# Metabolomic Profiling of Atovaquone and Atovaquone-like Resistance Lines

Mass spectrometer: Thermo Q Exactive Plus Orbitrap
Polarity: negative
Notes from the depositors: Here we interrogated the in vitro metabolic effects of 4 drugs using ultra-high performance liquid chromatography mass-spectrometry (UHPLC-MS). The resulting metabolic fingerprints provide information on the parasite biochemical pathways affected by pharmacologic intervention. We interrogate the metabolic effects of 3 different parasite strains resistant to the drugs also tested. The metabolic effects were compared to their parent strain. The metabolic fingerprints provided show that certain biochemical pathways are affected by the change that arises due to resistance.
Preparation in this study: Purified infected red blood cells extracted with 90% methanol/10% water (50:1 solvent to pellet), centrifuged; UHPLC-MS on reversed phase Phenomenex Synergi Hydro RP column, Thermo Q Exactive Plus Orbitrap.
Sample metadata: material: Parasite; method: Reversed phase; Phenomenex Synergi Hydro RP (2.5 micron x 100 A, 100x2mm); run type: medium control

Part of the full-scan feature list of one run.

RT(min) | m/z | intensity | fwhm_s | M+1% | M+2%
19.11 | 312.291 | 2.9e6 | 8 | 20 | 2
19.11 | 256.192 | 7.8e5 | 10 | 17 | -
19.12 | 348.265 | 2.3e6 | 6 | 21 | 2
19.12 | 384.242 | 7.5e5 | 6 | 23 | 35
19.14 | 353.245 | 2.1e6 | 7 | 20 | 2
19.15 | 342.301 | 1.2e6 | 8 | 22 | -
19.19 | 326.234 | 2.7e6 | 6 | 18 | 1
19.19 | 383.255 | 1.3e6 | 6 | 23 | -
19.19 | 276.160 | 1.1e6 | 6 | 19 | -
19.19 | 266.212 | 8.9e5 | 6 | 17 | -
19.19 | 318.184 | 7.7e5 | 9 | 19 | -
19.22 | 413.302 | 1.1e6 | 12 | 25 | 3
19.23 | 265.228 | 2.6e6 | 6 | 17 | -
19.23 | 264.197 | 1.5e6 | 6 | 18 | -
19.23 | 341.245 | 1.2e6 | 6 | 18 | -
19.26 | 366.302 | 1.1e6 | 5 | 24 | -
19.27 | 300.218 | 1.1e6 | 7 | 18 | -
19.28 | 326.306 | 2.0e7 | 6 | 22 | 2
19.28 | 388.324 | 2.7e6 | 6 | 21 | 3
19.31 | 735.528 | 1.4e6 | 5 | 42 | 11
19.32 | 367.260 | 3.0e7 | 6 | 21 | 2
19.32 | 295.239 | 1.4e6 | 6 | 18 | -
19.32 | 473.284 | 1.3e6 | 7 | 22 | -
19.33 | 395.291 | 1.9e6 | 13 | 22 | 3
19.37 | 677.486 | 2.0e6 | 5 | 43 | 8
19.37 | 256.192 | 1.1e6 | 6 | 14 | -
19.39 | 309.218 | 2.4e6 | 6 | 17 | -
19.39 | 369.239 | 2.0e6 | 6 | 22 | 20
19.40 | 268.192 | 5.5e6 | 6 | 15 | 1
19.40 | 345.195 | 2.3e6 | 6 | 18 | 30
19.40 | 299.234 | 1.3e6 | 16 | 17 | -
19.40 | 578.418 | 8.8e5 | 5 | 34 | 5
19.40 | 447.134 | 8.6e5 | 5 | 22 | -
19.45 | 275.186 | 1.3e6 | 6 | 16 | -
19.46 | 280.192 | 1.5e6 | 8 | 18 | -
19.48 | 337.286 | 1.9e6 | 6 | 24 | 2
19.49 | 354.229 | 1.3e6 | 7 | 21 | -
19.49 | 329.245 | 7.8e5 | 6 | 18 | -
19.50 | 266.213 | 2.0e6 | 6 | 17 | -
19.54 | 409.344 | 3.0e6 | 6 | 26 | 3
19.55 | 326.306 | 9.7e6 | 6 | 23 | 2
19.55 | 388.324 | 1.4e6 | 6 | 21 | 5
19.55 | 357.312 | 1.3e6 | 6 | 21 | -
19.57 | 437.338 | 1.5e6 | 6 | 26 | 3
19.58 | 254.213 | 9.0e5 | 6 | 15 | -
19.60 | 381.276 | 1.6e6 | 6 | 23 | 2
19.67 | 394.260 | 1.1e6 | 6 | 22 | -
19.70 | 336.201 | 2.5e6 | 6 | 13 | 2
19.70 | 461.360 | 1.6e6 | 5 | 26 | 3
19.70 | 335.205 | 1.2e6 | 6 | - | -
19.70 | 312.180 | 1.1e6 | 7 | 16 | -
19.70 | 483.380 | 7.9e5 | 5 | 26 | -
19.71 | 312.218 | 1.9e6 | 9 | 19 | -
19.71 | 292.194 | 1.4e6 | 6 | 13 | 14
19.71 | 483.342 | 9.7e5 | 5 | 27 | -
19.72 | 503.407 | 1.3e6 | 5 | 31 | 5
19.73 | 272.223 | 1.7e6 | 6 | 16 | -
19.73 | 308.200 | 8.9e5 | 6 | 18 | 29
19.76 | 282.207 | 6.0e6 | 6 | 18 | 1
19.76 | 594.963 | 8.8e5 | 5 | 15 | -
19.77 | 277.181 | 2.5e6 | 5 | 18 | -
19.84 | 263.213 | 2.8e6 | 6 | 17 | 1
19.89 | 371.328 | 4.7e6 | 7 | 23 | 2
19.90 | 488.895 | 1.9e6 | 5 | 12 | 83
19.90 | 428.874 | 1.9e6 | 5 | 10 | 77
19.90 | 325.250 | 1.1e6 | 6 | 19 | -
19.90 | 486.898 | 1.0e6 | 5 | 12 | -
19.90 | 464.850 | 1.0e6 | 5 | 9 | 96
19.90 | 426.877 | 9.9e5 | 5 | 9 | -
19.92 | 409.307 | 8.1e5 | 6 | 25 | -
19.93 | 342.229 | 1.1e6 | 7 | 19 | -
19.94 | 299.234 | 8.1e5 | 7 | 18 | -
19.95 | 284.223 | 1.9e6 | 7 | 17 | -
19.95 | 344.244 | 1.1e6 | 11 | 20 | -
19.95 | 324.218 | 8.7e5 | 6 | 19 | -
19.99 | 425.303 | 9.7e5 | 7 | 23 | 3
20.01 | 351.266 | 1.0e6 | 7 | 20 | -
20.02 | 469.438 | 7.9e5 | 15 | 31 | -
20.04 | 356.245 | 8.3e5 | 12 | 20 | -
20.07 | 554.527 | 7.8e5 | 7 | 35 | 6
20.10 | 326.234 | 1.2e7 | 6 | 20 | 2
20.10 | 266.213 | 9.5e5 | 6 | 19 | -
20.14 | 413.302 | 1.3e6 | 8 | 23 | -
20.14 | 389.258 | 8.0e5 | 7 | 21 | 31
20.17 | 415.318 | 8.7e5 | 9 | 24 | -
20.17 | 391.274 | 7.2e5 | 7 | 19 | 29
20.20 | 265.148 | 1.1e6 | 5 | 14 | 5
20.30 | 343.297 | 1.1e6 | 9 | 20 | 2
20.36 | 455.422 | 1.4e6 | 13 | 30 | 4
20.43 | 425.303 | 7.0e5 | 7 | 25 | 5
20.51 | 385.308 | 1.5e6 | 6 | 22 | 2
20.51 | 415.318 | 9.2e5 | 7 | 24 | -
20.51 | 283.239 | 7.5e5 | 7 | 17 | -
20.52 | 455.386 | 8.4e5 | 11 | 28 | 4
20.53 | 438.359 | 1.3e6 | 7 | 28 | 5
20.76 | 371.292 | 1.8e6 | 7 | 23 | 2
20.77 | 284.223 | 8.1e5 | 12 | 17 | -
20.90 | 344.245 | 3.4e6 | 6 | 20 | 2
20.90 | 391.289 | 2.1e6 | 78 | - | -
20.90 | 283.239 | 2.0e6 | 7 | 17 | 1
20.99 | 413.375 | 1.8e6 | 7 | 26 | -
21.02 | 255.233 | 1.5e6 | 9 | 17 | -
21.06 | 400.307 | 1.6e6 | 6 | 23 | 3
21.12 | 272.223 | 8.9e5 | 6 | 16 | -
21.20 | 413.375 | 2.4e6 | 8 | 26 | 3
21.28 | 469.438 | 1.9e6 | 10 | 31 | 4
21.39 | 427.391 | 7.9e6 | 7 | 28 | 4
21.39 | 489.408 | 1.5e6 | 7 | 27 | 10
21.40 | 533.415 | 1.7e6 | 7 | 24 | 4
21.40 | 532.419 | 7.2e5 | 8 | - | -
21.45 | 284.223 | 7.2e5 | 6 | 18 | -
21.49 | 413.375 | 3.5e6 | 6 | 26 | 4
21.49 | 519.400 | 8.2e5 | 7 | 26 | 5
21.56 | 283.264 | 7.7e5 | 16 | 18 | 1
21.74 | 427.391 | 8.3e6 | 7 | 29 | 4
21.74 | 533.415 | 1.8e6 | 8 | 25 | 4
21.74 | 489.408 | 1.5e6 | 6 | 25 | 10
21.74 | 532.419 | 8.0e5 | 8 | - | -
21.91 | 457.402 | 7.8e5 | 8 | 29 | 4
22.03 | 473.283 | 4.6e6 | 7 | 31 | 5
22.30 | 401.339 | 1.0e6 | 8 | 24 | 3
